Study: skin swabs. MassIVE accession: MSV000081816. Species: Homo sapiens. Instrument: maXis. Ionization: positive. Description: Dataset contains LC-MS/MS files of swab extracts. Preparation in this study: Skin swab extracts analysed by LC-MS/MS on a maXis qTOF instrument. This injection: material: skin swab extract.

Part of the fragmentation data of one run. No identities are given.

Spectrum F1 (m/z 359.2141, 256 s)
over 60%: [203.178; 341.215]
25 to 60%: [143.086; 151.082; 167.146; 173.129; 194.124; 255.214; 269.047; 277.181; 301.216; 319.225; 319.254; 324.205]
5 to 25%: [131.083; 209.133; 262.097; 319.867; 323.209; 323.262; 342.207]

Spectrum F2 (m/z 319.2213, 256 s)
over 60%: [273.221]
25 to 60%: [203.181; 255.210; 277.179; 301.216]
5 to 25%: [123.079; 147.114; 149.135; 151.110; 173.130; 179.106; 193.124; 199.148; 200.153; 203.106; 213.166; 217.162; 231.173; 256.210; 274.222; 302.217; 317.209]

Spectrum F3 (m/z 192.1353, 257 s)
over 60%: [192.136]
25 to 60%: [119.050]
5 to 25%: [91.904; 119.018]

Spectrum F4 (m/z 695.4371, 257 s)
over 60%: [359.221]
5 to 25%: [120.080; 269.149; 307.198; 314.089; 317.203; 319.148; 324.187; 341.206; 343.213; 345.201; 356.894; 361.191; 362.194; 362.267; 381.178; 405.053; 614.328; 621.386; 643.012; 650.366; 653.765]

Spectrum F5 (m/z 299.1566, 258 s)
over 60%: [299.159]
25 to 60%: [121.103; 257.250]
5 to 25%: [157.102; 165.087; 169.099; 171.116; 172.950; 217.133; 223.095; 223.129; 225.118; 243.132; 253.186; 255.213; 258.242; 264.165; 275.230; 283.167; 297.233]

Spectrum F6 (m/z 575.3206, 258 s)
over 60%: [299.159]
5 to 25%: [117.091; 169.031; 177.111; 206.137; 226.106; 245.130; 282.095; 299.113; 300.171; 301.144; 318.209; 340.187; 341.198; 369.117; 373.198; 455.237; 503.330; 519.046; 532.116; 540.174; 548.269]

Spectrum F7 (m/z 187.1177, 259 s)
over 60%: [187.117]
5 to 25%: [128.949; 142.996; 145.103; 145.925; 164.086; 168.100]
up to 5%: [118.061; 123.977]

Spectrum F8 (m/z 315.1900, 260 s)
over 60%: [269.189; 297.182; 298.194]
25 to 60%: [107.071; 133.106; 169.097; 190.124; 194.880; 251.180; 270.192]
5 to 25%: [123.084; 145.099; 159.085; 183.006; 195.117; 199.109; 213.168; 221.122; 225.019; 236.160; 313.192]

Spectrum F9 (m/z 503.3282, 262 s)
over 60%: [89.059; 130.088; 133.087; 187.145; 190.169; 240.195; 267.164; 309.187; 309.242; 421.104; 437.306; 467.310; 485.327; 501.258; 501.304]
25 to 60%: [191.176; 213.122; 234.138; 245.196; 306.050; 347.249; 469.313]

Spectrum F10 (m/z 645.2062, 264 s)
over 60%: [645.216]
25 to 60%: [133.084; 546.342; 615.354; 621.819]
5 to 25%: [121.098; 203.127; 227.141; 246.080; 257.195; 269.160; 299.182; 311.224; 325.970; 333.160; 361.197; 387.176; 397.112; 475.161; 485.140; 554.766; 597.223]

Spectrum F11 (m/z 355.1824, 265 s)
over 60%: [169.097; 223.123; 228.122; 229.124; 271.179]
25 to 60%: [134.099; 155.083; 163.075; 173.101; 191.121; 193.049; 193.080; 257.184; 260.118; 271.205; 272.171; 296.030; 301.144; 304.236; 320.186; 321.205; 353.232]

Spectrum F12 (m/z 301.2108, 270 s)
over 60%: [255.213; 256.215; 301.212]
25 to 60%: [97.102; 107.084; 147.119; 156.089; 199.150; 227.202; 264.210; 275.204; 285.173]
5 to 25%: [188.126; 213.165; 215.182; 257.177; 259.841; 265.144]

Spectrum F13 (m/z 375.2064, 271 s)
over 60%: [113.051; 130.092; 225.157; 268.228; 299.157; 307.217; 357.077; 373.193]
25 to 60%: [101.096; 179.077; 243.176; 270.237; 271.208; 317.208; 323.112; 347.196; 359.209; 362.131]
5 to 25%: [161.111; 178.786; 359.377]

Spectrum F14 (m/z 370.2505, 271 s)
over 60%: [335.225]
25 to 60%: [243.214; 289.218; 353.228]
5 to 25%: [120.091; 163.117; 197.139; 202.162; 228.186; 244.214; 245.190; 248.174; 261.222; 271.205; 276.198; 307.233; 313.178; 315.196; 333.209; 335.191; 336.224; 349.143]

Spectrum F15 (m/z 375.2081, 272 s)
over 60%: [375.212]
5 to 25%: [285.151; 315.095; 317.215; 335.217; 339.219; 373.196]
up to 5%: [181.125; 226.018; 289.216; 303.069; 313.204; 329.128; 356.283; 361.215]

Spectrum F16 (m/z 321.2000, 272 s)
over 60%: [257.190; 321.203]
25 to 60%: [197.135; 275.186]
5 to 25%: [109.099; 135.074; 149.936; 183.119; 189.128; 193.119; 194.120; 215.150; 228.096; 233.126; 238.142; 255.213; 258.189; 272.103; 276.858; 301.217; 303.211; 319.164]

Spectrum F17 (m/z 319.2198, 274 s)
over 60%: [273.222; 274.217; 319.221]
25 to 60%: [96.087; 125.097; 127.079; 149.142; 159.118; 171.136; 175.119; 199.163; 203.148; 239.144; 247.171; 261.146; 271.213; 273.195; 275.204; 299.200; 301.176; 301.213; 301.239]

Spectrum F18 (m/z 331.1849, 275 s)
over 60%: [331.189]
5 to 25%: [107.090; 125.129; 135.083; 169.106; 176.090; 201.894; 203.107; 213.129; 215.110; 231.124; 243.183; 268.118; 268.236; 269.188; 277.216; 285.193; 287.199; 303.195; 313.197; 315.150; 315.198]

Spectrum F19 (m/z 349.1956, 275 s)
over 60%: [285.191; 287.206; 313.186; 331.194]
25 to 60%: [107.085; 179.105; 192.848; 203.144; 205.099; 245.166; 257.195; 257.240; 259.173; 267.173; 282.152; 286.181; 305.215; 329.178; 332.204; 333.207; 347.195; 347.305]

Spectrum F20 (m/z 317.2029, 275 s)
over 60%: [215.144; 271.208]
25 to 60%: [216.151; 243.215; 253.196]
5 to 25%: [97.101; 123.120; 125.097; 149.092; 164.115; 171.133; 173.093; 183.110; 187.111; 197.126; 200.126; 231.136; 262.148; 269.186; 297.190; 301.217; 315.189]

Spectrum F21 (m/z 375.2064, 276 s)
over 60%: [375.211]
25 to 60%: [373.204]
5 to 25%: [140.069; 145.102; 205.127; 206.058; 228.126; 267.180; 268.225; 287.140; 289.143; 345.279; 359.075; 373.160]
up to 5%: [189.146; 299.203; 317.139; 318.668; 336.098; 355.255; 359.140; 371.673]

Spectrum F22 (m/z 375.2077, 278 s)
over 60%: [373.195]
5 to 25%: [102.051; 146.079; 165.114; 189.046; 208.117; 229.196; 242.250; 243.196; 253.138; 290.210; 299.105; 310.216; 313.229; 315.193; 329.230; 333.206; 344.169; 355.187; 357.199]
up to 5%: [188.102]

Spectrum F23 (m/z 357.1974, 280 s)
over 60%: [158.105; 187.147; 228.117; 253.195; 287.222; 313.198]
25 to 60%: [231.133; 249.038; 254.204; 258.159; 273.208; 293.920; 296.039; 309.182; 337.201; 341.214; 355.184]
5 to 25%: [241.023]

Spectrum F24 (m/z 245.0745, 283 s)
over 60%: [198.222]
25 to 60%: [95.088; 171.100; 199.221; 229.122; 239.074]
5 to 25%: [192.982]

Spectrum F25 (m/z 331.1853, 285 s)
over 60%: [285.186; 331.190]
25 to 60%: [149.100; 225.125; 267.172; 286.189; 315.191]
5 to 25%: [149.083; 185.095; 185.134; 201.128; 209.139; 218.164; 225.162; 227.141; 237.125; 260.877; 271.129; 287.200; 313.178; 313.236; 329.206]

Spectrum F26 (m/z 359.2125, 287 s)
over 60%: [98.982; 99.082; 120.967; 217.012; 219.122; 281.113; 314.667; 318.875; 342.200; 357.118; 357.141; 357.216]
25 to 60%: [125.097; 183.173; 191.925; 255.146; 316.159; 319.221; 323.196; 341.224; 355.997; 357.272]

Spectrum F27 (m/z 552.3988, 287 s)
over 60%: [228.122]
5 to 25%: [229.125; 230.122; 345.206]
up to 5%: [112.076; 133.092; 147.066; 161.119; 254.208; 299.147; 304.184; 346.203; 347.204; 348.196; 359.216; 488.079; 524.360; 537.385; 540.187]

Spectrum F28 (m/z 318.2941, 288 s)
over 60%: [212.237; 273.223; 301.215]
25 to 60%: [255.210]
5 to 25%: [109.101; 123.117; 133.100; 147.114; 149.132; 159.116; 191.108; 191.144; 193.121; 199.151; 213.164; 213.238; 217.125; 256.217; 263.167; 274.225; 289.216; 302.218]

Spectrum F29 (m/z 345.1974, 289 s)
over 60%: [118.074; 137.058; 207.064; 218.163; 239.204; 240.226; 263.076; 301.222; 314.167; 325.178; 343.190]
25 to 60%: [133.842; 145.103; 147.082; 197.132; 223.109; 253.138; 329.172]
5 to 25%: [233.162; 342.071]

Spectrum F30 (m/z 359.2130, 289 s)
over 60%: [341.213]
25 to 60%: [165.125; 286.027; 301.215; 319.231; 324.230; 340.190; 357.208]
5 to 25%: [149.020; 181.121; 199.144; 206.115; 273.222; 274.233; 315.230; 315.262; 323.146; 323.195; 323.225; 339.157; 342.222; 357.352]
